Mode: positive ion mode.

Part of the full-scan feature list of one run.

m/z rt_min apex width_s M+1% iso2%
649.656 16.99 1.6e1 3 - -
149.022 16.99 1.3e1 6 - -
136.020 16.99 1.2e1 3 - -
191.142 16.99 1.1e1 4 - -
193.162 17.00 3.4e1 3 - -
678.698 17.00 2.5e1 6 - -
109.102 17.00 7.1e0 3 - -
684.669 17.00 7.1e0 6 - -
392.312 17.01 1.4e1 7 - -
508.496 17.01 1.3e1 10 - -
519.453 17.01 1.1e1 7 - -
236.179 17.01 4.1e0 4 - -
666.673 17.03 1.7e1 6 - -
331.209 17.03 1.2e1 7 - -
660.646 17.04 2.5e1 9 - -
582.608 17.04 2.4e1 3 - -
612.546 17.04 1.8e1 7 - -
706.718 17.04 1.3e1 5 - -
680.703 17.04 1.3e1 2 - -
532.490 17.04 1.2e1 4 - -
694.752 17.04 6.1e0 5 - -
604.589 17.05 3.3e1 5 - -
391.286 17.05 3.0e1 9 - -
634.636 17.05 2.9e1 9 - -
399.308 17.05 2.0e1 8 - -
643.603 17.05 1.2e1 3 - -
700.675 17.05 1.1e1 4 - -
648.634 17.06 3.0e1 5 - -
536.516 17.06 2.3e1 7 - -
690.687 17.06 1.8e1 4 - -
365.894 17.06 1.0e1 6 - -
646.635 17.06 3.1e1 5 - -
658.635 17.06 2.1e1 6 - -
601.558 17.06 1.9e1 2 - -
487.376 17.06 1.8e1 4 - -
649.657 17.06 1.5e1 3 - -
637.679 17.06 1.4e1 4 - -
506.460 17.06 1.3e1 5 - -
564.553 17.07 3.4e1 13 - -
609.612 17.07 2.6e1 9 - -
647.612 17.07 2.1e1 3 - -
124.088 17.07 1.4e1 5 - -
158.970 17.07 1.3e1 7 - -
555.566 17.07 1.2e1 3 - -
105.957 17.07 1.2e1 8 - -
684.652 17.07 1.0e1 4 - -
744.749 17.07 9.6e0 5 - -
590.571 17.08 3.4e1 5 - -
630.604 17.08 2.5e1 9 - -
526.533 17.08 2.2e1 5 - -
498.499 17.08 1.8e1 5 - -
608.603 17.09 3.4e1 5 - -
610.634 17.09 2.7e1 3 - -
703.669 17.09 1.8e1 4 - -
572.516 17.09 1.7e1 7 - -
597.641 17.09 9.1e0 5 - -
504.447 17.09 8.1e0 3 - -
544.472 17.09 8.1e0 4 - -
688.454 17.09 7.1e0 4 - -
199.183 17.09 6.7e0 3 - -
419.321 17.10 2.8e1 5 - -
660.634 17.10 2.4e1 6 - -
520.491 17.11 1.9e1 7 - -
753.578 17.11 1.1e1 4 - -
326.888 17.11 1.0e1 6 - -
182.194 17.12 3.6e1 7 - -
568.578 17.12 3.0e1 7 - -
562.525 17.12 2.7e1 6 - -
588.559 17.12 2.4e1 7 - -
533.482 17.12 1.7e1 15 - -
607.588 17.12 1.4e1 3 - -
721.526 17.12 1.2e1 5 - -
659.628 17.12 1.2e1 3 - -
130.160 17.12 6.1e0 7 - -
575.535 17.12 2.1e1 7 - -
752.523 17.12 2.0e1 5 - -
495.452 17.12 1.0e1 5 - -
399.316 17.13 2.9e1 4 - -
602.577 17.13 2.6e1 2 - -
747.547 17.13 2.0e1 8 - -
690.705 17.13 1.9e1 4 - -
420.317 17.13 1.3e1 10 - -
687.206 17.13 1.2e1 5 - -
171.155 17.13 8.0e0 3 - -
704.705 17.14 1.7e1 4 - -
102.094 17.14 1.6e1 10 - -
111.022 17.14 1.4e1 5 - -
712.674 17.14 1.0e1 7 - -
490.442 17.14 8.1e0 5 - -
551.525 17.15 2.6e1 4 - -
676.670 17.15 2.2e1 4 - -
534.502 17.15 2.2e1 4 - -
668.632 17.15 1.8e1 3 - -
631.592 17.15 1.5e1 3 - -
718.730 17.15 1.4e1 7 - -
500.515 17.15 7.2e0 6 - -
576.554 17.16 3.6e1 7 - -
685.205 17.16 3.2e1 9 - -
660.650 17.16 2.9e1 5 - -
579.559 17.16 2.4e1 7 - -
522.516 17.16 1.8e1 6 - -
675.658 17.16 1.5e1 4 - -
557.579 17.16 6.1e0 4 - -
596.616 17.17 3.2e1 6 - -
568.589 17.17 3.2e1 17 - -
103.962 17.17 2.1e1 6 - -
619.602 17.17 1.9e1 5 - -
700.230 17.17 1.8e1 4 - -
724.687 17.17 1.1e1 3 - -
157.083 17.17 9.4e0 3 - -
112.019 17.17 8.0e0 8 - -
578.564 17.17 3.4e1 22 - -
636.639 17.17 3.4e1 3 - -
686.200 17.17 2.5e1 7 - -
656.621 17.17 2.0e1 8 - -
583.590 17.17 1.6e1 3 - -
733.738 17.17 9.1e0 2 - -
562.539 17.18 2.9e1 5 - -
652.675 17.18 2.3e1 3 - -
690.677 17.18 2.1e1 7 - -
575.412 17.19 2.5e1 6 - -
215.128 17.19 2.3e1 9 - -
684.631 17.19 1.3e1 3 - -
540.555 17.20 2.6e1 7 - -
265.967 17.20 2.2e1 9 - -
682.639 17.20 1.3e1 7 - -
526.428 17.20 1.3e1 5 - -
521.509 17.20 1.0e1 8 - -
550.526 17.21 3.5e1 6 - -
662.663 17.21 3.3e1 8 - -
670.638 17.21 1.7e1 4 - -
601.538 17.21 1.7e1 6 - -
124.091 17.21 1.2e1 4 - -
746.745 17.21 5.1e0 2 - -
646.633 17.22 2.9e1 8 - -
642.604 17.22 1.9e1 5 - -
645.599 17.22 1.1e1 6 - -
149.934 17.22 9.8e0 5 - -
173.082 17.22 8.1e0 11 - -
590.560 17.23 3.3e1 8 - -
359.246 17.23 1.8e1 7 - -
157.088 17.23 1.1e1 3 - -
341.266 17.23 9.1e0 4 - -
217.107 17.23 3.1e1 9 - -
621.616 17.23 2.7e1 9 - -
650.672 17.23 2.7e1 3 - -
565.555 17.23 2.2e1 4 - -
595.594 17.23 2.1e1 5 - -
698.664 17.23 1.9e1 4 - -
112.115 17.23 1.3e1 4 - -
756.727 17.23 9.4e0 4 - -
657.625 17.23 9.1e0 7 - -
171.150 17.23 8.1e0 5 - -
539.539 17.24 2.4e1 5 - -
716.693 17.24 1.8e1 6 - -
599.537 17.24 1.3e1 6 - -
708.788 17.24 1.2e1 7 - -
584.467 17.24 7.1e0 3 - -
548.514 17.25 2.5e1 10 - -
577.538 17.25 2.2e1 6 - -
691.714 17.25 1.1e1 5 - -
649.655 17.26 2.3e1 5 - -
628.566 17.26 2.2e1 4 - -
677.648 17.26 1.7e1 3 - -
520.495 17.26 1.7e1 6 - -
742.714 17.26 1.0e1 5 - -
442.301 17.26 9.1e0 5 - -
576.408 17.26 9.1e0 4 - -
149.025 17.26 6.1e0 6 - -
632.624 17.27 3.6e1 8 - -
524.519 17.27 2.6e1 10 - -
549.514 17.27 2.5e1 5 - -
678.686 17.27 2.5e1 6 - -
630.600 17.27 2.4e1 8 - -
498.505 17.27 1.4e1 8 - -
532.487 17.27 1.3e1 6 - -
557.589 17.27 8.1e0 4 - -
638.640 17.28 2.7e1 4 - -
510.505 17.28 2.3e1 5 - -
158.967 17.28 2.3e1 13 - -
572.525 17.28 1.6e1 4 - -
215.133 17.28 2.5e1 4 - -
400.316 17.28 8.1e0 5 - -
648.649 17.29 3.7e1 6 - -
616.569 17.29 3.2e1 4 - -
574.538 17.29 2.6e1 2 - -
666.675 17.29 1.9e1 4 - -
558.488 17.29 1.2e1 4 - -
170.102 17.29 1.0e1 4 - -
315.172 17.29 9.1e0 5 - -
536.515 17.30 2.8e1 8 - -
677.674 17.30 2.0e1 5 - -
301.164 17.30 1.3e1 7 - -
680.714 17.30 1.1e1 4 - -
705.687 17.30 1.1e1 5 - -
454.423 17.30 6.1e0 3 - -
273.173 17.31 3.3e1 5 - -
355.290 17.31 3.2e1 13 - -
487.361 17.31 3.2e1 8 - -
674.661 17.31 2.5e1 5 - -
679.685 17.31 1.3e1 6 - -
422.346 17.31 1.1e1 4 - -
496.490 17.32 1.8e1 8 - -
585.507 17.32 1.6e1 5 - -
618.605 17.33 3.0e1 5 - -
531.391 17.33 2.3e1 9 - -
641.583 17.33 5.1e0 5 - -
568.578 17.34 3.0e1 3 - -
378.342 17.34 1.1e1 5 - -
556.476 17.34 7.1e0 5 - -
265.970 17.34 2.8e1 7 - -
589.527 17.34 1.6e1 4 - -
601.538 17.34 1.3e1 3 - -
582.584 17.35 3.6e1 6 - -
593.583 17.35 2.0e1 6 - -
573.506 17.35 1.1e1 6 - -
694.723 17.35 1.0e1 3 - -
171.149 17.35 5.1e0 3 - -
528.545 17.36 2.2e1 4 - -
579.459 17.36 7.1e0 5 - -
129.986 17.37 1.4e1 6 - -
197.981 17.37 8.1e0 9 - -
149.933 17.37 7.1e0 4 - -
638.664 17.38 3.1e1 4 - -
665.679 17.38 1.6e1 5 - -
714.679 17.38 1.5e1 5 - -
484.477 17.38 1.2e1 4 - -
182.192 17.39 3.4e1 10 - -
607.609 17.39 2.4e1 4 - -
605.586 17.39 2.2e1 5 - -
537.516 17.39 1.9e1 3 - -
675.654 17.39 1.9e1 3 - -
124.087 17.39 1.2e1 13 - -
720.738 17.39 1.0e1 4 - -
648.637 17.39 3.4e1 4 - -
551.524 17.39 2.3e1 5 - -
722.662 17.39 1.2e1 3 - -
157.082 17.40 1.2e1 5 - -
604.572 17.41 3.1e1 6 - -
149.026 17.41 6.1e0 9 - -
217.110 17.42 2.6e1 4 - -
603.565 17.42 2.4e1 3 - -
498.484 17.42 1.7e1 6 - -
573.521 17.42 1.6e1 4 - -
523.502 17.42 1.5e1 8 - -
112.089 17.42 1.1e1 6 - -
469.924 17.42 6.1e0 4 - -
552.550 17.43 3.5e1 3 - -
568.578 17.43 2.8e1 4 - -
443.340 17.43 2.4e1 9 - -
637.648 17.43 1.9e1 11 - -
712.668 17.43 1.3e1 9 - -
589.540 17.44 2.1e1 5 - -
651.647 17.44 2.0e1 9 - -
512.516 17.44 1.6e1 8 - -
393.294 17.44 1.3e1 4 - -
505.449 17.44 9.1e0 4 - -
595.591 17.45 2.3e1 3 - -
355.288 17.45 2.2e1 4 - -
623.640 17.45 1.9e1 4 - -
688.670 17.45 3.2e1 16 - -
158.968 17.45 2.8e1 12 - -
102.091 17.45 1.4e1 3 - -
699.641 17.45 8.5e0 4 - -
596.612 17.46 2.9e1 5 - -
525.529 17.46 1.4e1 10 - -
712.668 17.46 1.3e1 9 - -
616.581 17.47 3.1e1 5 - -
646.620 17.47 3.0e1 5 - -
103.959 17.47 2.4e1 14 - -
536.521 17.47 2.2e1 5 - -
663.668 17.47 1.9e1 6 - -
147.936 17.47 1.4e1 3 - -
466.448 17.47 7.1e0 4 - -
524.512 17.48 2.6e1 5 - -
706.710 17.48 1.6e1 6 - -
751.532 17.48 9.1e0 4 - -
618.594 17.49 3.5e1 8 - -
560.526 17.49 2.2e1 4 - -
482.487 17.49 1.0e1 5 - -
535.495 17.50 1.8e1 3 - -
480.447 17.50 1.2e1 5 - -
678.678 17.50 3.2e1 10 - -
561.511 17.50 1.4e1 5 - -
185.117 17.50 6.1e0 4 - -
590.565 17.51 3.1e1 6 - -
565.554 17.51 2.7e1 6 - -
630.589 17.51 2.6e1 8 - -
625.632 17.51 1.7e1 6 - -
609.500 17.51 8.8e0 3 - -
644.608 17.52 2.4e1 5 - -
147.939 17.52 1.0e1 3 - -
552.536 17.53 2.8e1 4 - -
672.646 17.53 1.9e1 3 - -
612.594 17.53 1.7e1 3 - -
661.644 17.53 1.7e1 4 - -
112.089 17.53 1.2e1 4 - -
716.697 17.53 1.2e1 5 - -
540.556 17.54 3.1e1 6 - -
605.579 17.54 2.7e1 4 - -
533.472 17.54 1.6e1 6 - -
692.704 17.54 1.4e1 3 - -
738.656 17.54 8.9e0 3 - -
217.111 17.55 2.6e1 5 - -
638.661 17.55 2.5e1 6 - -
567.564 17.55 2.3e1 4 - -
546.486 17.55 2.2e1 6 - -
589.552 17.55 2.0e1 5 - -
399.309 17.55 1.5e1 4 - -
682.649 17.55 1.3e1 5 - -
602.569 17.56 3.0e1 5 - -
664.650 17.56 2.2e1 8 - -
102.093 17.56 1.6e1 3 - -
136.027 17.56 1.1e1 7 - -
522.491 17.57 2.0e1 4 - -
534.510 17.57 1.8e1 9 - -
359.234 17.57 1.4e1 5 - -
637.658 17.58 1.7e1 5 - -
100.114 17.58 1.5e1 3 - -
545.479 17.58 1.2e1 4 - -
129.990 17.60 3.4e1 18 - -
145.987 17.60 3.0e1 8 - -
359.258 17.60 1.5e1 5 - -
616.591 17.61 1.9e1 4 - -
539.534 17.61 1.4e1 3 - -
773.815 17.61 1.2e1 3 - -
604.584 17.61 3.1e1 10 - -
692.712 17.61 2.5e1 4 - -
658.629 17.61 2.3e1 4 - -
802.786 17.61 2.2e1 7 - -
232.020 17.61 2.2e1 3 - -
665.703 17.62 1.3e1 4 - -
523.503 17.62 1.2e1 7 - -
871.780 17.62 9.1e0 5 - -
589.545 17.63 2.4e1 4 - -
462.862 17.63 1.2e1 5 - -
294.941 17.63 1.1e1 7 - -
401.941 17.64 2.5e1 6 - -
548.529 17.64 2.2e1 6 - -
494.482 17.64 1.2e1 2 - -
365.899 17.64 9.5e0 5 - -
588.553 17.65 2.9e1 7 - -
512.524 17.65 1.6e1 4 - -
469.933 17.66 3.6e1 5 - -
734.811 17.66 2.5e1 6 - -
565.552 17.66 2.3e1 7 - -
686.647 17.66 2.1e1 6 - -
557.481 17.66 1.1e1 6 - -
702.863 17.67 3.4e1 6 - -
578.570 17.67 3.3e1 5 - -
593.581 17.67 2.9e1 7 - -
630.599 17.67 2.8e1 6 - -
870.791 17.67 2.1e1 5 - -
551.522 17.67 1.9e1 5 - -
635.628 17.67 1.8e1 4 - -
304.977 17.67 1.1e1 6 - -
634.892 17.67 3.2e1 4 - -
576.536 17.67 2.6e1 3 - -
567.559 17.67 2.0e1 3 - -
677.686 17.67 1.9e1 4 - -
748.774 17.67 9.1e0 5 - -
676.659 17.68 3.1e1 4 - -
674.653 17.68 2.5e1 9 53 -
537.918 17.68 2.3e1 6 - -
605.914 17.68 1.9e1 7 - -
520.486 17.68 1.6e1 4 - -
508.945 17.68 1.3e1 3 - -
714.702 17.69 1.8e1 9 - -
663.681 17.69 1.8e1 8 - -
618.594 17.70 3.1e1 4 - -
604.579 17.70 3.1e1 6 - -
662.665 17.70 2.6e1 6 - -
605.593 17.71 2.7e1 5 - -
585.516 17.71 2.3e1 10 - -
508.480 17.71 1.7e1 4 - -
708.716 17.71 1.1e1 4 - -
331.218 17.71 1.0e1 5 - -
644.909 17.71 6.1e0 4 - -
596.611 17.72 3.5e1 4 - -
644.611 17.72 2.4e1 8 - -
506.463 17.72 1.3e1 5 - -
673.881 17.72 1.0e1 5 - -
561.508 17.72 1.9e1 4 - -
558.506 17.72 1.4e1 3 - -
554.569 17.73 3.1e1 7 - -
652.677 17.73 2.8e1 4 - -
413.264 17.73 2.8e1 3 - -
602.574 17.73 2.7e1 4 - -
616.574 17.73 2.3e1 4 - -
512.506 17.73 1.6e1 5 - -
704.726 17.73 1.4e1 4 - -
619.602 17.74 1.6e1 4 - -
170.099 17.74 1.5e1 3 - -
533.476 17.74 1.4e1 3 - -
498.492 17.74 1.4e1 3 - -
484.500 17.74 1.0e1 8 - -
610.621 17.75 3.7e1 4 - -
590.559 17.75 2.9e1 3 - -
579.555 17.75 2.3e1 5 - -
630.586 17.75 2.1e1 5 - -
